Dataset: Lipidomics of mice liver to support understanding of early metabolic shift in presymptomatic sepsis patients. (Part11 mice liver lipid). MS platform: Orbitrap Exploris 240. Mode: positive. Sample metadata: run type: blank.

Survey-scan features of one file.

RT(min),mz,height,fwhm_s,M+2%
14.96,408.851,5.6e4,16,-
14.97,754.550,2.3e5,18,-
14.97,776.571,9.6e4,8,-
14.97,621.485,8.7e4,22,-
14.97,743.633,7.7e4,9,-
14.97,300.202,7.1e4,8,-
14.97,661.495,6.6e4,8,-
14.97,557.445,6.4e4,14,-
14.97,534.284,6.1e4,3,-
14.99,786.577,1.2e5,5,-
14.99,837.289,1.1e5,8,-
14.99,301.141,1.0e5,20,-
14.99,801.585,9.9e4,3,-
14.99,985.230,9.5e4,9,-
14.99,609.881,7.9e4,3,-
14.99,334.915,7.7e4,65,-
14.99,312.362,6.9e4,13,-
15.00,356.909,1.6e5,253,-
15.00,868.647,1.0e5,33,-
15.00,933.693,6.7e4,14,-
15.01,672.411,1.1e5,44,-
15.01,770.564,5.8e4,5,-
15.02,875.651,1.0e5,16,-
15.02,695.521,8.4e4,23,-
15.02,838.616,7.6e4,3,-
15.02,549.918,7.0e4,5,-
15.02,847.291,6.2e4,5,-
15.03,620.707,1.8e5,4,-
15.03,760.224,8.3e4,13,-
15.04,835.611,8.2e4,7,-
15.04,978.762,7.2e4,12,-
15.04,615.455,6.9e4,13,-
15.04,425.365,6.9e4,21,-
15.04,731.205,6.3e4,5,-
15.04,1040.631,5.8e4,7,-
15.05,624.236,8.4e4,49,-
15.05,482.856,7.4e4,79,-
15.05,607.459,6.9e4,5,-
15.05,665.461,6.1e4,7,-
15.05,603.453,6.1e4,5,-
15.05,643.819,5.3e4,7,-
15.06,748.050,8.8e4,12,-
15.06,796.083,8.1e4,8,-
15.06,673.493,7.5e4,15,-
15.06,794.583,7.0e4,5,-
15.06,1013.748,6.7e4,19,-
15.06,652.661,6.6e4,6,-
15.07,1336.410,2.3e5,3,-
15.07,895.334,8.5e4,9,-
15.07,702.214,6.9e4,26,-
15.08,949.689,5.8e4,7,-
15.08,402.902,5.5e4,11,-
15.10,920.312,1.4e5,5,77
15.10,666.001,7.9e4,16,-
15.10,955.704,6.9e4,8,-
15.10,252.951,6.4e4,23,-
15.10,796.701,6.2e4,3,-
15.10,477.302,6.0e4,5,-
15.10,391.284,5.3e4,33,-
15.11,797.929,1.0e5,3,-
15.11,805.493,1.0e5,83,-
15.11,836.621,1.0e5,17,-
15.11,893.544,9.0e4,44,-
15.11,1035.680,8.3e4,24,-
15.11,690.269,7.5e4,5,-
15.11,1043.772,6.8e4,10,-
15.11,696.686,6.4e4,4,-
15.11,718.674,6.2e4,9,-
15.12,778.581,9.9e4,9,-
15.12,670.242,7.2e4,8,-
15.12,607.458,6.8e4,3,-
15.12,786.577,6.2e4,7,-
15.12,560.871,5.5e4,22,-
15.13,772.566,9.4e4,20,-
15.13,985.728,8.1e4,22,-
15.13,469.393,7.4e4,34,-
15.13,762.561,7.1e4,9,-
15.13,1014.252,6.9e4,32,-
15.13,927.688,6.8e4,9,-
15.14,624.138,9.3e4,14,-
15.14,849.627,7.9e4,9,-
15.14,914.346,7.7e4,5,-
15.14,757.555,6.0e4,3,-
15.14,436.400,5.4e4,34,-
15.15,346.880,8.5e4,63,-
15.15,776.692,7.9e4,15,-
15.15,899.657,7.0e4,6,-
15.15,788.579,6.8e4,15,-
15.15,734.527,5.4e4,6,-
15.16,926.687,1.0e5,14,-
15.16,741.681,1.0e5,21,-
15.16,714.527,7.3e4,9,-
15.16,741.550,6.5e4,16,-
15.16,735.539,5.9e4,4,-
15.16,653.407,5.9e4,5,-
15.17,760.553,8.5e4,9,-
15.17,779.579,7.0e4,9,-
15.17,1043.273,6.6e4,5,-
15.17,312.362,6.4e4,47,-
15.17,413.266,5.4e4,10,-
